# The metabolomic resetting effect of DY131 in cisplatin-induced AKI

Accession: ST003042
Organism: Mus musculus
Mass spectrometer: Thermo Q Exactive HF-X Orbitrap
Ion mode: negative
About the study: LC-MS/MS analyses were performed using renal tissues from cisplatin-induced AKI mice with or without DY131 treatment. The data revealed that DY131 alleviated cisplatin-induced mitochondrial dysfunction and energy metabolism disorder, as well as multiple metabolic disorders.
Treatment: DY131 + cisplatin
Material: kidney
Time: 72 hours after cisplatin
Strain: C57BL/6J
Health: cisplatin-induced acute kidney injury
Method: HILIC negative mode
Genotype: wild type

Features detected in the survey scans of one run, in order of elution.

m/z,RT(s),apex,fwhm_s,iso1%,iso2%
100.003,7,2.5e4,9,-,-
180.041,10,2.1e4,14,-,-
338.964,11,2.2e4,10,-,-
140.045,12,2.1e4,11,-,-
92.024,14,2.1e4,12,-,-
191.055,15,2.3e4,5,-,-
258.957,16,2.3e4,6,-,-
87.007,17,1.2e5,11,-,-
223.019,21,1.8e4,14,-,-
81.952,25,1.3e5,7,-,-
138.969,30,1.5e5,6,-,-
685.539,31,2.3e5,4,51,-
653.535,32,2.3e5,4,-,-
188.985,33,1.6e5,5,-,-
156.989,34,1.5e5,5,-,-
130.943,34,1.9e5,5,-,-
163.017,34,8.7e4,5,-,-
80.964,36,2.5e5,3,-,-
144.044,37,2.4e5,6,-,-
159.029,41,1.7e5,5,-,-
377.236,43,2.0e5,6,-,-
207.050,43,1.3e5,17,-,-
399.275,44,2.2e5,4,-,-
163.017,44,8.6e4,11,-,-
126.030,44,8.0e4,11,-,-
445.260,45,1.6e5,7,-,-
166.993,46,2.0e5,14,-,-
344.153,46,1.9e5,7,-,-
451.089,46,1.3e5,6,-,-
109.941,46,1.1e5,10,-,-
496.246,47,2.0e5,8,-,-
138.969,47,1.6e5,88,-,-
80.964,47,1.3e5,9,-,-
155.960,48,1.4e5,24,-,-
745.500,48,1.4e5,3,-,-
121.971,48,1.4e5,18,-,-
139.937,49,1.6e5,16,-,-
92.024,49,5.8e4,10,-,-
126.935,50,2.1e5,5,-,-
136.942,50,1.8e5,15,-,-
185.153,50,1.1e5,4,-,-
152.985,50,1.1e5,5,-,-
149.985,51,5.8e4,6,-,-
85.003,51,2.1e5,23,-,-
264.000,51,1.3e5,5,-,-
116.034,51,1.0e5,24,-,-
312.171,51,9.6e4,6,-,-
155.107,51,7.7e4,6,-,-
124.003,52,2.0e5,6,-,-
240.027,52,4.3e4,6,-,-
239.059,52,3.5e4,5,-,-
172.024,53,1.8e5,8,-,-
349.962,53,1.2e5,9,-,-
142.013,53,9.0e4,7,-,-
103.002,53,6.5e4,9,-,-
814.558,53,6.2e4,6,-,-
186.040,53,5.4e4,7,-,-
474.262,53,4.9e4,6,-,-
165.040,53,4.8e4,6,-,-
351.963,54,1.5e5,9,-,-
169.122,54,1.2e5,6,-,-
161.045,54,1.1e5,29,-,-
241.011,54,7.8e4,5,-,-
347.963,54,5.9e4,8,-,-
350.965,54,4.6e4,7,-,-
348.964,54,3.9e4,7,-,-
175.024,55,2.4e5,17,-,-
192.102,55,8.8e4,7,-,-
736.520,55,8.3e4,4,-,-
430.242,55,8.2e4,5,-,-
213.149,55,8.2e4,14,-,-
149.042,55,5.9e4,6,-,-
215.164,55,4.6e4,11,-,-
198.040,55,3.9e4,4,-,-
204.050,56,2.2e5,8,-,-
845.610,56,1.5e5,11,-,-
768.546,56,9.7e4,9,-,-
179.037,56,9.7e4,37,-,-
802.596,56,9.3e4,8,-,-
793.579,56,8.8e4,5,-,-
156.990,56,8.4e4,10,-,-
84.008,56,7.8e4,12,-,-
423.238,56,6.7e4,5,-,-
780.519,57,1.2e5,4,-,-
384.257,57,1.1e5,5,-,-
218.030,57,5.0e4,7,-,-
167.001,58,2.4e5,5,-,-
391.225,58,1.6e5,4,-,-
220.046,58,8.3e4,9,-,-
243.991,59,1.7e5,4,-,-
382.241,59,1.1e5,5,-,-
177.164,59,6.8e4,4,-,-
163.039,60,2.3e5,7,-,-
874.595,60,2.3e5,18,64,-
792.579,60,2.0e5,19,-,-
807.517,60,1.0e5,4,-,-
323.259,60,8.1e4,14,-,-
912.574,60,6.8e4,23,-,-
627.500,61,2.2e5,4,-,-
236.105,61,1.6e5,4,-,-
